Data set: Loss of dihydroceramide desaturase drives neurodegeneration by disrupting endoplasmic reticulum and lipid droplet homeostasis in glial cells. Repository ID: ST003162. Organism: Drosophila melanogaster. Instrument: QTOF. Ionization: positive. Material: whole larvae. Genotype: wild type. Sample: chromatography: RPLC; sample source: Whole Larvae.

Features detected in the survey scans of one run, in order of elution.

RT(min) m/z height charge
14.80 1185.271 1.8e3 2
14.80 853.474 1.5e3 1
14.80 1498.025 1.5e3 -
14.81 798.512 2.7e3 -
14.81 1216.758 1.9e3 1
14.81 783.505 1.9e3 2
14.81 1469.040 1.8e3 1
14.81 951.467 1.8e3 -
14.81 1146.267 1.6e3 2
14.82 465.394 6.5e3 1
14.82 1159.773 1.6e3 1
14.83 257.211 5.9e3 1
14.83 283.227 3.5e3 -
14.83 929.486 3.4e3 -
14.83 483.405 1.7e3 -
14.84 760.495 4.4e3 -
14.84 1468.035 1.6e3 -
14.84 822.513 3.5e3 -
14.84 850.488 2.5e3 -
14.84 1160.275 2.0e3 -
14.84 1216.257 1.5e3 -
14.84 815.491 1.5e3 -
14.85 872.471 2.2e3 -
14.85 744.547 2.0e3 -
14.85 813.483 1.5e3 -
14.85 882.477 1.5e3 1
14.86 888.494 6.0e3 1
14.86 1104.277 2.1e3 1
14.87 837.498 7.9e3 -
14.87 810.481 6.3e3 1
14.87 774.574 2.4e3 -
14.87 512.430 2.2e3 -
14.87 1456.034 1.6e3 1
14.88 670.467 1.4e3 -
14.89 734.497 1.0e4 1
14.89 859.639 4.0e3 -
14.89 838.500 3.6e3 1
14.89 729.023 1.6e3 -
14.90 740.015 3.9e3 1
14.90 464.446 2.0e3 -
14.90 296.259 1.6e3 -
14.90 1448.517 1.6e3 2
14.90 1436.054 1.6e3 -
14.91 1392.005 3.5e3 1
14.91 482.457 3.5e3 1
14.91 504.439 2.8e3 1
14.91 138.092 1.9e3 -
14.91 118.123 1.7e3 -
14.91 873.482 1.7e3 -
14.91 149.024 1.6e3 -
14.92 1413.987 3.4e3 1
14.92 762.575 3.1e3 -
14.92 368.425 1.7e3 -
14.92 304.300 1.6e3 -
14.92 936.653 1.5e3 -
14.92 85.051 1.5e3 -
14.93 940.510 3.1e3 1
14.93 517.387 1.9e3 -
14.94 742.479 7.9e3 1
14.94 763.594 6.8e3 1
14.94 700.431 5.1e3 1
14.94 444.405 3.9e3 1
14.94 1435.976 2.3e3 1
14.94 449.360 2.1e3 1
14.94 514.483 1.8e3 1
14.94 131.112 1.5e3 -
14.94 862.485 1.5e3 -
14.94 201.103 1.5e3 -
14.94 160.180 1.4e3 -
14.94 521.456 8.7e3 1
14.94 706.440 8.3e3 1
14.94 427.378 4.5e3 1
14.94 749.580 3.6e3 1
14.94 1323.943 3.1e3 1
14.94 879.495 2.8e3 1
14.94 528.499 2.3e3 1
14.94 860.421 2.1e3 1
14.94 339.345 2.1e3 -
14.94 88.087 1.8e3 -
14.94 239.225 1.7e3 -
14.94 520.433 1.5e3 -
14.95 1345.925 2.0e3 1
14.95 131.163 1.8e3 -
14.95 774.427 1.5e3 1
14.96 139.123 2.2e3 -
14.96 155.129 1.5e3 -
14.97 765.529 5.5e3 2
14.97 521.360 3.0e3 -
14.97 966.523 2.2e3 1
14.97 97.075 1.7e3 -
14.98 863.512 5.7e3 1
14.98 1461.993 1.7e3 1
14.98 755.039 1.7e3 -
14.99 914.509 4.1e3 1
14.99 1440.002 4.1e3 1
14.99 694.525 2.4e3 -
14.99 1109.269 1.6e3 2
14.99 1120.763 1.5e3 -
14.99 1418.021 6.1e3 1
14.99 769.555 4.5e3 1
